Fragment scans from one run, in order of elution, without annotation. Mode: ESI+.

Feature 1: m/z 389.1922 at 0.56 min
small: 317.115. medium: 165.055. large: 121.028 182.081.

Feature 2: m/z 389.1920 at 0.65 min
medium: 165.055. large: 121.028 182.081.

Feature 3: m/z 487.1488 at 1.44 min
small: 116.986 459.153 487.152. medium: 98.975 219.018 237.028 261.080 297.101 303.090 321.101. large: 279.090 441.143.

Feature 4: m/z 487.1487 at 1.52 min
small: 261.080 303.090 339.113. medium: 98.976 219.017 237.029 279.090 297.100 321.101 487.147. large: 441.143.

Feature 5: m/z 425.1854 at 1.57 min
small: 108.069 129.031 185.043 253.840 309.095 319.100. medium: 107.049 157.047. large: 425.180.

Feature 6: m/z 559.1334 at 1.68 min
small: 116.986 128.986 143.002 161.013 170.997 218.998 219.039 237.006 315.038 513.130 531.144. medium: 98.975 189.007 201.007 285.029 303.039 333.049. large: 219.018 237.028 351.060.

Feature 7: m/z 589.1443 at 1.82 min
small: 158.997 170.996 174.991 189.008 201.007 237.008 239.249 273.028 315.038 348.347 351.677 453.053 560.883 581.635. medium: 98.975 285.029 303.038 333.049 379.054 589.143. large: 219.018 237.029 351.059.

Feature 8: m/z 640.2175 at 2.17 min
small: 122.060 124.076 136.076 218.012 297.121 307.107. medium: 132.011 166.086 172.039 190.050 200.001 232.027 343.129 357.145 446.138 487.170. large: 204.066 325.118.

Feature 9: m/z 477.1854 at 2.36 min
medium: 136.077 170.803 299.752 345.190. large: 154.087 162.055 166.087 315.134.

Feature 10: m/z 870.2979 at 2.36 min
small: 130.050 155.081 207.011. medium: 195.011 199.071 211.071 236.038 264.032 393.076. large: 145.061.

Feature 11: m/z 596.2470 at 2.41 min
small: 259.107. medium: 136.076 329.112 389.135. large: 287.102 305.112 357.108.

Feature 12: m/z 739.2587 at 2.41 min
small: 90.946 185.057 294.087 361.324 388.885 504.500 678.416. medium: 364.112 437.142. large: 325.104 739.257.

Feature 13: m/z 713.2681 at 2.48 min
small: 230.106 272.116 305.113 342.120. medium: 174.055 258.101 271.108 287.102 300.110 311.102 318.121 343.129. large: 138.055 146.060 206.081.

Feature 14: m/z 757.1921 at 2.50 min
small: 139.137 252.122 291.086 330.325 337.070 345.193 367.083 383.077 395.075 413.088 415.101 433.113 449.109. medium: 220.097 283.061 299.055 313.069 353.065 431.100. large: 147.044 163.039 329.066.

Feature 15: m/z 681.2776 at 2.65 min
small: 89.861 124.076 140.138 151.039 166.086 177.055 243.113 283.108 302.124 313.119 327.134 369.142 390.943 436.012 571.222 645.254. medium: 285.123 595.216. large: 259.108 301.118 303.133 311.102 319.128 343.129 613.229.

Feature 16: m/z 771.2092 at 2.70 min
small: 109.029 147.044 182.082 212.093 309.077 321.096 339.105 367.080 371.128 379.081 397.092 534.193. medium: 145.029 194.081 283.061 337.071 373.139 415.102 433.112. large: 177.055 313.070.

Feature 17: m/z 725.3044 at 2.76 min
small: 120.081 200.092 259.108 295.106 301.117 311.104 313.116 319.125 325.118 333.145 476.789 494.196 496.173 639.251. medium: 194.081 212.092 504.179 508.206 522.187 528.202 536.200. large: 138.091 166.086 182.081 204.066 339.098 357.108 371.124.

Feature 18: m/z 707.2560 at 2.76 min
small: 131.871 166.087 204.066 257.095 431.141 643.244. medium: 285.087 301.118 307.109 313.117 353.112 369.109. large: 259.108 341.114 381.108 399.120.

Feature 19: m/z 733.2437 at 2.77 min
small: 149.019 207.889 217.998 258.298. medium: 383.086 397.071 409.076 562.152 594.178. large: 544.140 576.166 701.215.

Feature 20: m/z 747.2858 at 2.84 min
small: 98.942 260.907 317.090 340.254 419.351 464.561 487.327 552.339. medium: 179.055 234.073 393.106 590.183 715.258. large: 361.079 747.285.

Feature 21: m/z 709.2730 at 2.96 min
small: 138.091 166.086 271.108 272.115 287.102 300.110 335.099 488.182 492.213. medium: 172.039 318.121 325.118 339.134 355.129 357.145 367.129 552.234. large: 204.066 520.208.

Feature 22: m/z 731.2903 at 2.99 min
small: 180.063 188.067 218.078 317.090 331.105 333.120 335.100 339.134 345.122 361.079 361.118 367.129 376.103 377.112 455.181 470.206 528.174. medium: 351.132 389.111 483.177 484.184 498.200 514.195 699.264. large: 516.211 542.190 574.216 731.290.

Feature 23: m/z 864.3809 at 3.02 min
small: 146.855 148.053 172.924 174.100 415.811. medium: 351.142 864.384. large: 685.356.

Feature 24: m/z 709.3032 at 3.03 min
small: 76.966 84.928 146.930 148.075 285.121 305.113 319.130 357.144 627.241. medium: 136.075 147.043 166.087 172.039 259.107 287.102 303.133 307.108 318.121 355.128 488.182 552.232. large: 204.066 301.117 325.117 339.135 367.130 520.207.

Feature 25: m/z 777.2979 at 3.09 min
small: 170.076 402.687 497.148 512.180 515.163 528.180 534.216 606.079 633.314 760.550 777.307. medium: 562.215 713.242 745.265. large: 530.190 556.168 588.193.

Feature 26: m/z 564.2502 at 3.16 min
small: 146.031. medium: 145.029. large: 177.055 178.058.

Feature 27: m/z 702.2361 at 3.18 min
small: 140.069 142.867 204.065 257.189 348.105 392.363. medium: 232.058 351.142 352.145 484.157 499.179 554.237. large: 598.223 658.252 702.235.

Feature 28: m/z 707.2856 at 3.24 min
small: 86.871 132.016 194.080 271.106 300.109 356.135 423.890 536.697. medium: 177.055 204.065 287.103 318.121 351.156 355.131 490.197 518.192. large: 136.075 259.108 301.118 333.144 550.220.

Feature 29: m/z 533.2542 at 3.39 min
small: 133.101 147.043 218.760 235.761 335.092 445.147 489.267. medium: 163.039 445.204. large: 533.254.

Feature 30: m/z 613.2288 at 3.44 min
small: 208.071 223.998 245.129 293.988 405.178. medium: 136.076 271.107 299.102 315.134 452.180. large: 162.055 317.113 613.228.

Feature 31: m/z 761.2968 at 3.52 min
small: 126.964. medium: 558.242 657.286 701.344. large: 613.300 717.305 761.294.

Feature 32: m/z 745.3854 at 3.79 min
small: 134.016 144.829 431.193 454.999 597.307 644.526. medium: 351.143. large: 685.356 745.390.

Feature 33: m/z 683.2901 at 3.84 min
small: 329.157 352.781 401.180. medium: 213.110 465.206 479.227 480.236 579.277. large: 535.288 639.301 683.289.

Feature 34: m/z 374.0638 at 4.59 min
small: 251.001. medium: 174.992 176.989 252.998 329.006. large: 98.984.

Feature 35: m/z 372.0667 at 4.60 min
medium: 251.000 327.007. large: 98.984 174.992.

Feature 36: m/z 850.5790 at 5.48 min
small: 79.054 81.070 93.070 95.086 125.000. medium: 86.097 573.488. large: 184.073.

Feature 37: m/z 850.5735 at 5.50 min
small: 81.070 95.085 125.000. medium: 86.097 573.487. large: 184.073.

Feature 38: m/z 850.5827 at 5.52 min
small: 95.086 125.000 185.077. medium: 86.097 573.488. large: 184.073.

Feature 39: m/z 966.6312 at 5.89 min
small: 181.050 206.120 219.176 837.483. medium: 209.118. large: 237.113 293.174.

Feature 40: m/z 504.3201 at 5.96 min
medium: 263.046. large: 319.110 375.172 431.235 487.298.

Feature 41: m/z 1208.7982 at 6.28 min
small: 203.107 257.180 273.783 679.137 899.830. medium: 159.081 215.144 219.175. large: 201.091 257.154 259.169.

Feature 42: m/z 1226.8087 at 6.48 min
small: 153.055 163.112 191.107 219.102 237.136. medium: 181.050 219.175. large: 209.117 237.112 293.175.

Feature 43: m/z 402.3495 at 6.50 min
small: 83.086 97.101 108.057 121.065 149.060 149.096 151.075 191.107 192.113. medium: 136.052 138.068 150.068 163.075. large: 137.060 177.091 402.349.

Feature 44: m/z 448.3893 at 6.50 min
small: 85.102 97.102 121.065 151.076 167.070. medium: 137.060 179.070 193.086 205.122 207.102. large: 153.055 164.083 165.091 417.336 430.381.

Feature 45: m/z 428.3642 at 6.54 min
small: 136.088 137.096. medium: 166.095 205.122. large: 164.083 165.091 428.365.

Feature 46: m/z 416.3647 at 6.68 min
small: 122.073 123.081 152.083 164.083 177.091. medium: 191.107. large: 150.068 151.075 416.365.

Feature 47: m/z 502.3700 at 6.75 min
small: 85.074 100.070 190.086 206.063 208.847 217.760 378.912 458.346 470.344 487.350. medium: 221.051 222.058. large: 236.075 502.371.

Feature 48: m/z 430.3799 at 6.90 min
small: 136.088 166.095. medium: 205.123. large: 164.083 165.091 430.381.

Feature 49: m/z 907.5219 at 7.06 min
small: 104.988 175.008 328.665 441.189 553.216 591.364 778.140. medium: 495.167 496.171 541.205 597.199 628.215. large: 569.204 629.222.

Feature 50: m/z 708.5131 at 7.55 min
small: 596.473. medium: 327.078 383.141. large: 439.203 495.266 551.329 607.391 663.454.

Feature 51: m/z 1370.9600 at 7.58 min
small: 708.510 1033.969. medium: 383.142. large: 439.203 495.266 551.329 607.391 663.454.

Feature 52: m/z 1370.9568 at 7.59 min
small: 327.076. medium: 383.141 607.391. large: 439.204 495.266 551.328 663.455.

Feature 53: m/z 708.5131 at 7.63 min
small: 134.982 596.473. medium: 327.078 383.140 663.455. large: 439.203 495.266 551.328 607.391.

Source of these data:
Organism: Cucumis melo
MS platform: Q Exactive
Sample: treatment: Pseudomonas 1606; material: leaf 5
Study: bacterized plants
Accession: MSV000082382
